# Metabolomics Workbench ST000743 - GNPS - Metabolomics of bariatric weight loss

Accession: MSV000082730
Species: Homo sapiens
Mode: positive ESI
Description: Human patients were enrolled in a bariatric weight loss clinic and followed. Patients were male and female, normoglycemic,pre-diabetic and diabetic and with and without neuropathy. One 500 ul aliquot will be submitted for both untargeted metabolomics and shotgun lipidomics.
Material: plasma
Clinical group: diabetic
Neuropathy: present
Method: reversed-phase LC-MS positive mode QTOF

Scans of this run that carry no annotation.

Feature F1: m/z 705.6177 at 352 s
Ion m/z	124.9997	184.0732	185.0762	186.0777	687.5726	703.3312
rel. int.	4.1	100.0	52.0	25.2	9.7	5.2

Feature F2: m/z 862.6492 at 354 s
Ion m/z	264.2696	282.2782	490.4999	502.5005	520.5107	538.5224	682.5637	804.5538	844.6185
rel. int.	20.9	2.5	2.4	11.3	85.1	16.5	4.6	3.1	100.0

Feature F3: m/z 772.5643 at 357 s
Ion m/z	146.9846	184.0712	185.0749	186.0770	494.3077	502.3357	504.3542	505.3530	561.4936	573.4921	583.4521	583.4767	595.4751	631.4731	636.4229	636.4496	666.3072	707.4638	709.5046	712.5459	713.4990	714.4947	714.5551	719.4503	719.4833	725.5307	756.0306	756.0571	756.5612	762.5561	763.5743	766.5389	767.5612	769.5110	769.9527	772.5600
rel. int.	0.9	5.2	1.6	1.2	0.9	1.0	1.5	1.2	0.9	0.9	1.8	1.3	3.9	0.8	0.8	2.3	0.8	1.9	0.7	1.9	0.9	0.7	0.7	1.9	2.2	0.7	1.3	1.5	2.3	1.5	1.5	23.7	1.1	1.0	1.3	100.0

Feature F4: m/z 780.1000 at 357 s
Ion m/z	184.0737	574.4985	595.4708	596.4739	597.4849	720.4663	721.4761	778.5374
rel. int.	100.0	4.3	4.2	21.4	7.7	21.5	11.0	2.8

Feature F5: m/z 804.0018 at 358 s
Ion m/z	146.9804	184.0732	185.0766	465.2380	502.3334	568.5063	595.4552	599.5096	619.4714	620.4753	621.4850	645.4800	646.4902	719.4708	720.4646	744.4752	744.5555	745.4775	745.5583	746.5618	756.5571	769.4738	770.4955	774.0311	778.5395	778.5789	779.5410	780.5525	802.0324
rel. int.	7.9	17.7	2.0	2.7	2.3	2.1	2.4	15.2	4.3	10.0	90.9	3.0	2.4	3.6	2.7	6.4	7.9	71.3	100.0	3.6	3.8	3.2	4.4	2.0	15.4	2.1	12.2	2.6	3.0

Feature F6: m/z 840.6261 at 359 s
Ion m/z	184.0737	782.5726	840.6245
rel. int.	10.4	100.0	23.1

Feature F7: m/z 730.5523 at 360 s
Ion m/z	86.0972	124.9996	184.0730	185.0753	712.5864	728.2674
rel. int.	3.0	7.9	100.0	45.4	18.1	9.0

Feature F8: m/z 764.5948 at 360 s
Ion m/z	184.0729	337.2733	579.5353	623.5056	706.5406	751.5697
rel. int.	35.5	6.3	2.6	100.0	95.0	3.7

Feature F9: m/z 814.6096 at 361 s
Ion m/z	184.0724	629.5400	756.5564	814.5975
rel. int.	12.7	2.0	100.0	46.3

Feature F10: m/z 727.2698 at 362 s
Ion m/z	184.0774	522.5286	543.5129	544.5089	586.4925	668.5007
rel. int.	2.6	7.8	2.5	38.4	13.1	100.0

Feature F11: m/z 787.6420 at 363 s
Ion m/z	184.0728	185.0775	727.5629	727.5951	729.5937
rel. int.	28.5	3.1	6.1	2.1	100.0

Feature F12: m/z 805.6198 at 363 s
Ion m/z	146.9814	184.0725	600.5151	621.4882	622.4904	745.4857	746.4874	782.5734	787.6041
rel. int.	4.0	100.0	8.8	10.1	41.3	7.1	59.8	16.6	4.4
